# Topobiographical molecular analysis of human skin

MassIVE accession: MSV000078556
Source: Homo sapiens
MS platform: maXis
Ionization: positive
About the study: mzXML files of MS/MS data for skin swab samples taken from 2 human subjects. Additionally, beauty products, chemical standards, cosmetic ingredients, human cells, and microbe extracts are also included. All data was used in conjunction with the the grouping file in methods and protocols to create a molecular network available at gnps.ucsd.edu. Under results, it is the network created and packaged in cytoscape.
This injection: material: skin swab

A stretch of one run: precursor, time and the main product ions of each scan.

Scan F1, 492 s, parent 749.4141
749.409; 1.00
629.462; 0.30
173.153; 0.11
630.463; 0.10
626.520; 0.07
648.473; 0.05
115.112; 0.05
298.737; 0.04
269.724; 0.04
649.477; 0.03

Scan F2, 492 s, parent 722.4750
642.517; 1.00
643.520; 0.52
626.514; 0.33
625.495; 0.32
647.469; 0.20
644.520; 0.16
581.457; 0.13
627.522; 0.13
598.490; 0.12
719.307; 0.12

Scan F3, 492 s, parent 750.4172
750.413; 1.00
629.457; 0.65
630.466; 0.25
173.154; 0.17
649.467; 0.13
631.465; 0.12
626.515; 0.12
743.056; 0.10
214.152; 0.07
287.146; 0.07

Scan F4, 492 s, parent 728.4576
603.446; 1.00
647.471; 0.55
604.446; 0.23
648.475; 0.17
649.466; 0.08
627.515; 0.06
643.529; 0.06
647.541; 0.06
605.442; 0.05
665.275; 0.05

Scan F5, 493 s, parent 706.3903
706.388; 1.00
585.433; 0.63
586.438; 0.17
239.084; 0.09
626.517; 0.07
366.137; 0.06
327.129; 0.05
617.340; 0.05
625.481; 0.05
541.406; 0.04

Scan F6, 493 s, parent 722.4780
642.515; 1.00
643.519; 0.36
626.516; 0.23
647.469; 0.16
627.520; 0.14
644.513; 0.12
625.482; 0.07
173.113; 0.06
599.482; 0.05
598.486; 0.05

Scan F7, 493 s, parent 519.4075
519.404; 1.00
510.892; 0.77
511.389; 0.71
513.364; 0.42
117.089; 0.27
173.152; 0.23
513.871; 0.21
115.108; 0.18
511.897; 0.15
214.156; 0.14

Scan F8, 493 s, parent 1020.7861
1020.779; 1.00
231.194; 0.09
115.112; 0.07
881.474; 0.06
173.149; 0.06
117.097; 0.04
128.945; 0.04
927.609; 0.04
177.147; 0.04
115.075; 0.03

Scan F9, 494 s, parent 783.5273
691.497; 1.00
686.539; 0.96
687.543; 0.49
707.475; 0.14
688.550; 0.09
390.730; 0.09
692.511; 0.09
343.194; 0.08
687.354; 0.08
411.232; 0.07

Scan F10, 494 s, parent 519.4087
510.892; 1.00
519.403; 0.81
511.392; 0.59
513.368; 0.49
173.151; 0.30
511.891; 0.19
513.872; 0.18
231.192; 0.15
115.110; 0.11
269.718; 0.11

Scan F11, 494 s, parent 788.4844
691.495; 1.00
692.499; 0.34
693.499; 0.24
673.487; 0.16
687.553; 0.08
708.464; 0.07
686.530; 0.05
786.627; 0.05
327.129; 0.05
694.500; 0.05

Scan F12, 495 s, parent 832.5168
735.523; 1.00
736.528; 0.51
717.508; 0.19
731.572; 0.15
749.405; 0.15
737.530; 0.12
732.589; 0.09
732.554; 0.08
188.096; 0.07
707.477; 0.07

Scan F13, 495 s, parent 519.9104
510.893; 1.00
511.392; 0.42
519.907; 0.41
513.369; 0.31
173.152; 0.27
511.894; 0.20
513.872; 0.17
115.111; 0.15
231.193; 0.13
269.718; 0.12

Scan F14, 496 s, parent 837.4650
837.463; 1.00
717.516; 0.30
718.506; 0.21
737.521; 0.18
736.522; 0.18
835.605; 0.13
735.522; 0.11
714.566; 0.08
401.289; 0.08
749.788; 0.07

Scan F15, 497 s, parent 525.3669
522.384; 1.00
521.882; 0.82
513.870; 0.63
522.886; 0.54
525.363; 0.44
513.365; 0.36
514.369; 0.32
173.151; 0.24
214.154; 0.19
115.111; 0.18

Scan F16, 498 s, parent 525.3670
522.384; 1.00
521.881; 0.77
513.870; 0.50
525.364; 0.48
522.886; 0.45
514.372; 0.40
513.368; 0.30
173.153; 0.23
214.154; 0.23
523.386; 0.21

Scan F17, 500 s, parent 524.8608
521.880; 1.00
522.382; 0.99
524.861; 0.83
513.868; 0.63
513.370; 0.47
522.884; 0.34
173.154; 0.26
115.110; 0.24
243.177; 0.21
514.371; 0.16

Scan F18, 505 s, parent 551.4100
548.926; 1.00
540.416; 0.91
548.427; 0.86
551.404; 0.77
542.388; 0.67
549.424; 0.62
539.912; 0.55
173.151; 0.50
540.915; 0.50
231.196; 0.25

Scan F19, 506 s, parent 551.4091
551.405; 1.00
548.926; 0.71
540.414; 0.60
548.425; 0.53
539.913; 0.48
173.152; 0.39
549.427; 0.38
542.389; 0.36
540.916; 0.29
542.892; 0.22

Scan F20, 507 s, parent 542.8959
540.412; 1.00
173.152; 0.86
539.917; 0.59
540.906; 0.50
115.110; 0.49
231.193; 0.48
269.714; 0.44
289.236; 0.37
214.155; 0.36
233.172; 0.36

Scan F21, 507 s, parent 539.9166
173.152; 1.00
539.913; 0.92
115.111; 0.45
269.718; 0.38
231.194; 0.34
214.154; 0.30
298.738; 0.26
233.172; 0.22
405.321; 0.20
117.089; 0.20

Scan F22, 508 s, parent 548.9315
539.913; 1.00
548.927; 0.88
540.413; 0.61
173.153; 0.37
542.389; 0.31
540.915; 0.26
542.891; 0.21
231.195; 0.18
115.110; 0.17
117.090; 0.15

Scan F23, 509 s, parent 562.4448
562.441; 1.00
554.426; 0.23
560.359; 0.20
553.925; 0.20
558.885; 0.19
115.111; 0.15
559.848; 0.14
559.391; 0.13
559.885; 0.13
289.234; 0.13

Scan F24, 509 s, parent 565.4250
562.942; 1.00
563.444; 0.90
565.423; 0.78
562.441; 0.65
554.431; 0.29
553.924; 0.24
173.148; 0.24
540.408; 0.20
463.352; 0.17
539.911; 0.16

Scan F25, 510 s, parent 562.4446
562.443; 1.00
559.390; 0.25
559.890; 0.21
560.390; 0.16
553.938; 0.16
173.156; 0.15
312.748; 0.12
551.378; 0.09
560.376; 0.09
550.874; 0.09

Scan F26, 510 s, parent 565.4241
562.442; 1.00
565.416; 0.67
562.941; 0.58
563.441; 0.54
554.426; 0.33
553.932; 0.32
554.931; 0.20
117.091; 0.18
539.918; 0.16
540.407; 0.16

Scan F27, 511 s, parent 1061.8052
173.152; 1.00
231.194; 0.50
289.234; 0.26
115.109; 0.22
291.209; 0.16
405.316; 0.14
175.137; 0.12
539.394; 0.12
117.091; 0.11
463.360; 0.11

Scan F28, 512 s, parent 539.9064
539.913; 1.00
173.153; 0.78
115.111; 0.39
269.718; 0.31
231.193; 0.28
233.172; 0.27
298.739; 0.22
289.236; 0.21
243.173; 0.21
117.090; 0.17

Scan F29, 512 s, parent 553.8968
551.404; 1.00
550.903; 0.87
551.907; 0.47
542.387; 0.23
542.892; 0.20
543.392; 0.15
173.153; 0.13
243.174; 0.13
272.194; 0.10
115.110; 0.08

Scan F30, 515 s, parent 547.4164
539.914; 1.00
173.153; 0.47
540.915; 0.40
540.415; 0.39
542.384; 0.39
231.193; 0.22
547.422; 0.22
115.109; 0.20
270.224; 0.17
272.192; 0.16

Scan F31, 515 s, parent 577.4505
577.445; 1.00
569.435; 0.41
568.934; 0.38
571.907; 0.18
231.198; 0.16
570.447; 0.14
269.721; 0.13
173.152; 0.13
347.279; 0.12
569.939; 0.11

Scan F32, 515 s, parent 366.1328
366.138; 1.00
181.117; 0.14
243.087; 0.12
107.967; 0.12
129.985; 0.12

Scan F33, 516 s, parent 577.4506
577.444; 1.00
568.931; 0.40
569.434; 0.28
173.154; 0.15
571.408; 0.14
569.939; 0.12
231.194; 0.07
571.909; 0.07
115.109; 0.07
251.182; 0.06

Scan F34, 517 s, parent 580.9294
577.945; 1.00
580.924; 0.93
578.445; 0.79
577.444; 0.76
571.915; 0.57
569.434; 0.54
173.153; 0.52
568.931; 0.45
569.939; 0.40
115.112; 0.39

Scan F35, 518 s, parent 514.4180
514.411; 1.00
177.087; 0.57
226.966; 0.21
203.131; 0.20
313.159; 0.18
388.403; 0.18
175.133; 0.16
362.923; 0.16
123.122; 0.16
512.497; 0.16

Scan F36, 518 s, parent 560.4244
173.153; 1.00
233.170; 0.52
117.089; 0.39
231.196; 0.30
291.214; 0.27
175.129; 0.26
115.110; 0.23
466.343; 0.19
234.176; 0.15
217.180; 0.14

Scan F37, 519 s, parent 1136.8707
1136.862; 1.00
115.110; 0.06
231.199; 0.05
1119.804; 0.04
288.131; 0.04
173.151; 0.03
348.265; 0.03
231.236; 0.03
289.230; 0.03
347.809; 0.03

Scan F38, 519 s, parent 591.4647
591.464; 1.00
582.941; 0.23
588.908; 0.17
580.395; 0.16
587.910; 0.14
583.446; 0.13
233.170; 0.11
115.112; 0.11
568.933; 0.10
589.413; 0.10

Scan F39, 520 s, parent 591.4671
591.462; 1.00
588.412; 0.24
582.947; 0.19
589.402; 0.14
588.915; 0.12
115.109; 0.12
231.195; 0.10
583.954; 0.09
589.907; 0.08
583.450; 0.08

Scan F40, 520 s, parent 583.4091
580.426; 1.00
580.928; 0.71
579.923; 0.61
583.403; 0.42
581.427; 0.22
571.914; 0.16
173.152; 0.15
571.407; 0.15
572.412; 0.12
243.175; 0.09

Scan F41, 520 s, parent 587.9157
587.910; 1.00
173.151; 0.30
579.396; 0.30
365.131; 0.14
115.111; 0.12
582.951; 0.12
584.897; 0.12
580.390; 0.11
335.870; 0.10
569.465; 0.10

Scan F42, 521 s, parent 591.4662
591.462; 1.00
588.907; 0.15
583.452; 0.13
589.416; 0.12
588.414; 0.12
582.945; 0.11
587.911; 0.09
173.153; 0.06
568.940; 0.06
580.397; 0.06

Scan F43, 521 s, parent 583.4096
580.426; 1.00
580.928; 0.69
579.924; 0.68
583.406; 0.53
581.430; 0.23
571.913; 0.17
173.153; 0.14
571.411; 0.12
272.195; 0.11
572.414; 0.10

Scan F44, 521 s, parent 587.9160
587.910; 1.00
582.951; 0.24
173.153; 0.21
579.899; 0.20
584.408; 0.18
115.112; 0.17
117.088; 0.16
579.401; 0.16
272.198; 0.14
175.131; 0.14

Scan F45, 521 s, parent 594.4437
591.962; 1.00
591.461; 0.96
592.462; 0.58
594.442; 0.49
590.888; 0.20
582.953; 0.18
583.451; 0.18
583.950; 0.12
591.892; 0.11
233.175; 0.10

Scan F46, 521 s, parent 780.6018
780.593; 1.00
173.154; 0.19
115.111; 0.17
117.093; 0.09
582.405; 0.07
175.130; 0.06
157.123; 0.06
289.237; 0.06
772.585; 0.06
327.770; 0.05

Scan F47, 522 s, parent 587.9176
587.913; 1.00
582.950; 0.24
583.448; 0.23
579.896; 0.21
579.401; 0.17
580.401; 0.16
584.406; 0.16
173.152; 0.15
569.439; 0.11
568.933; 0.10

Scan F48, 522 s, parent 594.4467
591.963; 1.00
591.465; 0.92
594.447; 0.64
592.462; 0.45
590.892; 0.25
231.194; 0.15
583.957; 0.13
227.200; 0.12
173.151; 0.10
582.953; 0.09

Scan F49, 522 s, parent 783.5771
781.098; 1.00
780.594; 0.76
781.599; 0.71
783.572; 0.66
231.194; 0.12
233.174; 0.10
117.091; 0.09
173.151; 0.09
175.133; 0.08
115.113; 0.06

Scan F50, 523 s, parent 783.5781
781.095; 1.00
780.593; 0.62
783.576; 0.54
781.597; 0.43
115.111; 0.13
173.153; 0.12
117.091; 0.08
233.174; 0.06
174.154; 0.06
772.580; 0.06

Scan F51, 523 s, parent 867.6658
867.658; 1.00
173.153; 0.30
175.129; 0.15
117.093; 0.13
115.108; 0.11
407.291; 0.09
582.417; 0.08
583.411; 0.07
864.316; 0.07
174.156; 0.07

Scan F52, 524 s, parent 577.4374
568.933; 1.00
569.435; 0.60
173.152; 0.36
571.412; 0.30
569.934; 0.29
115.111; 0.19
571.911; 0.19
231.194; 0.16
269.718; 0.15
117.090; 0.13

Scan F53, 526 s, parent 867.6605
867.654; 1.00
115.112; 0.36
117.090; 0.16
231.191; 0.13
785.556; 0.12
173.153; 0.09
371.241; 0.09
864.648; 0.09
291.212; 0.08
159.143; 0.07

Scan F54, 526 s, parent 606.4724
606.467; 1.00
597.952; 0.27
598.450; 0.27
298.739; 0.20
117.091; 0.16
231.194; 0.15
600.425; 0.15
173.152; 0.14
604.581; 0.11
181.952; 0.10

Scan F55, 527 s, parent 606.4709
606.467; 1.00
598.453; 0.24
597.952; 0.19
598.960; 0.12
173.152; 0.11
233.176; 0.09
115.111; 0.07
298.742; 0.06
600.426; 0.06
600.937; 0.06

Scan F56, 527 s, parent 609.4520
606.970; 1.00
606.466; 0.92
609.445; 0.70
607.468; 0.56
598.459; 0.41
597.956; 0.34
598.954; 0.27
231.193; 0.25
115.113; 0.23
173.150; 0.22

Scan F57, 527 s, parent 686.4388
686.435; 1.00
666.460; 0.14
668.535; 0.14
329.109; 0.12
665.457; 0.12
683.474; 0.12
233.173; 0.11
283.268; 0.11
482.968; 0.11
477.678; 0.11

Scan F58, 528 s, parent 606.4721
606.468; 1.00
597.953; 0.24
598.456; 0.20
115.111; 0.10
598.961; 0.08
173.154; 0.07
600.432; 0.06
231.193; 0.05
600.936; 0.05
233.174; 0.05

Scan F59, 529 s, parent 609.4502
606.967; 1.00
606.468; 0.86
609.448; 0.76
607.473; 0.38
598.458; 0.27
597.952; 0.26
173.152; 0.19
598.958; 0.17
231.196; 0.12
600.436; 0.11

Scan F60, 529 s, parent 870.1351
868.156; 1.00
867.655; 0.84
870.132; 0.56
173.151; 0.21
115.075; 0.12
115.113; 0.11
231.196; 0.10
117.089; 0.09
311.211; 0.09
369.254; 0.09

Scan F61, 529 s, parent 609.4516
606.467; 1.00
606.969; 0.99
609.448; 0.94
607.470; 0.43
597.954; 0.28
598.455; 0.27
173.153; 0.21
600.431; 0.12
115.110; 0.12
231.194; 0.11

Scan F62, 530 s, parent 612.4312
609.447; 1.00
608.945; 0.85
609.947; 0.48
612.424; 0.31
610.454; 0.28
173.153; 0.14
600.930; 0.12
600.433; 0.09
214.155; 0.07
115.111; 0.06

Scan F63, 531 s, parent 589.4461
173.152; 1.00
115.111; 0.72
231.193; 0.67
233.175; 0.58
117.091; 0.43
349.253; 0.42
175.133; 0.39
291.215; 0.35
586.432; 0.33
587.757; 0.26

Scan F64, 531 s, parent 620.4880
620.482; 1.00
617.444; 0.16
611.968; 0.11
617.942; 0.11
173.154; 0.09
616.937; 0.09
609.918; 0.07
612.469; 0.07
600.932; 0.06
174.156; 0.05

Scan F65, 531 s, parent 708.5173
663.452; 1.00
439.202; 0.80
708.509; 0.72
495.265; 0.59
664.454; 0.57
383.139; 0.51
327.077; 0.34
496.265; 0.23
440.206; 0.21
384.143; 0.15

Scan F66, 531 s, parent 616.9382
608.926; 1.00
611.970; 0.84
608.416; 0.81
117.092; 0.72
115.110; 0.69
173.152; 0.69
613.425; 0.59
609.414; 0.56
612.461; 0.48
598.458; 0.44

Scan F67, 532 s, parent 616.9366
616.932; 1.00
611.965; 0.16
231.199; 0.12
608.418; 0.10
609.421; 0.09
561.342; 0.08
598.440; 0.08
613.920; 0.08
115.110; 0.07
613.429; 0.07

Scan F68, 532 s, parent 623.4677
620.484; 1.00
620.983; 0.79
621.485; 0.55
623.459; 0.43
612.473; 0.14
611.968; 0.10
173.151; 0.10
619.910; 0.08
115.109; 0.08
621.577; 0.08

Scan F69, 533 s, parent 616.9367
616.934; 1.00
611.968; 0.31
608.419; 0.17
173.155; 0.14
117.092; 0.11
612.469; 0.11
608.929; 0.09
115.112; 0.09
613.426; 0.09
231.192; 0.09

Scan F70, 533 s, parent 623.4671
620.484; 1.00
620.986; 0.82
623.462; 0.57
621.487; 0.51
173.152; 0.12
598.453; 0.11
612.469; 0.08
619.909; 0.08
620.411; 0.08
611.966; 0.07

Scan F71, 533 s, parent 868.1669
868.155; 1.00
173.153; 0.37
611.421; 0.25
231.196; 0.23
859.155; 0.21
356.780; 0.19
859.633; 0.18
174.158; 0.17
115.110; 0.15
250.205; 0.14

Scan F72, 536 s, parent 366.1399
366.137; 1.00
243.097; 0.21
344.041; 0.14
310.845; 0.11
151.096; 0.11

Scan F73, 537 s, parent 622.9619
620.480; 1.00
620.986; 0.89
622.963; 0.44
611.967; 0.25
619.911; 0.19
620.405; 0.19
620.895; 0.14
173.150; 0.10
598.475; 0.10
612.470; 0.08

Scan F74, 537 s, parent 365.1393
365.134; 1.00
243.109; 0.05
179.097; 0.03
142.118; 0.02
158.962; 0.02
321.101; 0.02
363.216; 0.02
129.988; 0.02
246.987; 0.02
351.277; 0.02

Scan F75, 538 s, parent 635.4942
635.488; 1.00
626.975; 0.22
627.480; 0.13
365.139; 0.12
359.259; 0.12
199.133; 0.12
233.177; 0.12
117.089; 0.11
173.151; 0.10
629.946; 0.10

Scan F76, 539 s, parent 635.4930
635.487; 1.00
626.971; 0.13
627.476; 0.11
173.151; 0.10
627.980; 0.08
231.195; 0.07
115.109; 0.04
117.090; 0.04
298.734; 0.03
269.720; 0.03

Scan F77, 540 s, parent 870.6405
867.656; 1.00
870.633; 0.82
868.158; 0.71
868.659; 0.69
115.112; 0.19
233.173; 0.14
231.195; 0.10
129.055; 0.09
350.261; 0.09
866.659; 0.09

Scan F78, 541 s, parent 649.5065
649.502; 1.00
337.104; 0.78
646.459; 0.25
641.489; 0.21
645.954; 0.17
260.933; 0.15
408.828; 0.15
295.740; 0.14
117.085; 0.13
338.112; 0.13

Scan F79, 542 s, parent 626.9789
626.973; 1.00
173.152; 0.36
298.735; 0.21
231.194; 0.16
269.723; 0.15
272.197; 0.14
233.173; 0.12
115.113; 0.11
625.466; 0.10
291.210; 0.10

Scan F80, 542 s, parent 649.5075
649.505; 1.00
645.948; 0.26
337.107; 0.22
646.460; 0.22
646.957; 0.17
117.087; 0.14
641.992; 0.13
640.977; 0.13
641.488; 0.09
647.519; 0.08

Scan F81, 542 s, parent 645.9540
645.957; 1.00
642.478; 0.35
115.110; 0.28
233.169; 0.28
642.946; 0.27
627.477; 0.23
173.151; 0.22
642.439; 0.22
637.443; 0.21
640.983; 0.21

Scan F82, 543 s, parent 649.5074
649.504; 1.00
337.102; 0.15
646.950; 0.14
646.451; 0.12
641.491; 0.12
645.949; 0.11
115.110; 0.07
117.091; 0.06
626.969; 0.05
637.441; 0.05

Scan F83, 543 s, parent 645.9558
645.951; 1.00
115.111; 0.22
637.447; 0.22
642.458; 0.21
640.987; 0.17
117.090; 0.14
173.150; 0.14
637.937; 0.10
337.105; 0.10
386.325; 0.09

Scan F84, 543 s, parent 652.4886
649.504; 1.00
650.004; 0.82
652.483; 0.49
650.508; 0.36
337.102; 0.12
173.151; 0.09
640.983; 0.09
648.923; 0.09
641.492; 0.08
649.418; 0.06

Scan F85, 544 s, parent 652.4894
649.504; 1.00
650.004; 0.96
650.507; 0.78
652.484; 0.36
337.102; 0.12
649.933; 0.11
649.436; 0.11
115.110; 0.11
641.992; 0.09
640.987; 0.07

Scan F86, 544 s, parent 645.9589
645.953; 1.00
173.153; 0.36
640.987; 0.22
638.436; 0.21
642.464; 0.21
637.429; 0.18
641.477; 0.17
641.936; 0.14
626.970; 0.09
642.950; 0.09

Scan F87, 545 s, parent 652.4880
649.504; 1.00
650.007; 0.96
652.483; 0.52
650.508; 0.46
648.933; 0.11
640.990; 0.10
641.495; 0.09
337.102; 0.08
649.434; 0.07
115.110; 0.06

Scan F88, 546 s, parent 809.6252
173.151; 1.00
807.842; 0.90
471.256; 0.81
174.137; 0.77
299.262; 0.74
214.962; 0.71
640.448; 0.71
641.440; 0.71
770.612; 0.71
799.151; 0.71

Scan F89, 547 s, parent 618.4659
173.151; 1.00
231.191; 0.74
117.089; 0.62
115.110; 0.54
175.132; 0.44
233.172; 0.38
349.253; 0.37
291.213; 0.30
116.112; 0.29
465.335; 0.26

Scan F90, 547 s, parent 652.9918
650.005; 1.00
649.503; 0.70
650.510; 0.33
652.987; 0.29
651.009; 0.21
173.152; 0.14
337.104; 0.13
115.110; 0.11
649.438; 0.08
641.493; 0.08

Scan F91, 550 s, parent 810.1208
810.117; 1.00
173.153; 0.50
117.091; 0.24
115.112; 0.17
174.151; 0.11
801.100; 0.11
175.133; 0.11
231.194; 0.11
365.137; 0.11
99.079; 0.09

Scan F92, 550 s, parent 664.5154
664.512; 1.00
173.154; 0.14
657.812; 0.11
117.092; 0.11
199.173; 0.10
656.006; 0.10
232.196; 0.09
656.492; 0.08
233.171; 0.08
272.199; 0.07

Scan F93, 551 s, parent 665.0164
665.012; 1.00
115.113; 0.19
656.500; 0.15
657.002; 0.12
656.000; 0.12
173.150; 0.11
231.197; 0.11
233.169; 0.09
107.967; 0.08
658.980; 0.08

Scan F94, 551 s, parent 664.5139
664.506; 1.00
656.495; 0.10
173.149; 0.08
115.111; 0.06
655.991; 0.06
656.996; 0.06
117.090; 0.05
298.734; 0.04
662.501; 0.04
175.131; 0.03

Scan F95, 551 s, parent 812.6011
809.610; 1.00
810.115; 0.98
812.590; 0.80
810.616; 0.55
173.151; 0.26
117.089; 0.14
233.172; 0.11
115.110; 0.10
289.237; 0.07
429.288; 0.07

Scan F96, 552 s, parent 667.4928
664.508; 1.00
665.009; 0.65
667.485; 0.55
665.509; 0.32
117.089; 0.12
655.994; 0.10
656.499; 0.09
173.153; 0.08
233.170; 0.04
115.111; 0.04

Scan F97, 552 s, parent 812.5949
810.115; 1.00
809.611; 0.95
812.594; 0.84
810.615; 0.56
173.152; 0.28
233.173; 0.11
117.088; 0.10
175.131; 0.09
365.141; 0.08
115.111; 0.08

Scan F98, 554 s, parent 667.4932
664.509; 1.00
665.010; 0.82
667.488; 0.65
665.513; 0.39
173.152; 0.20
656.000; 0.12
115.110; 0.11
656.499; 0.07
231.192; 0.06
656.997; 0.05

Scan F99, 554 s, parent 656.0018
656.000; 1.00
173.151; 0.59
298.741; 0.34
327.757; 0.33
231.195; 0.31
233.172; 0.30
269.718; 0.24
386.300; 0.22
347.270; 0.21
175.131; 0.20

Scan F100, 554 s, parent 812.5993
810.117; 1.00
809.615; 0.97
810.618; 0.67
812.591; 0.66
173.152; 0.30
115.110; 0.15
231.197; 0.12
233.174; 0.11
117.092; 0.08
175.133; 0.06
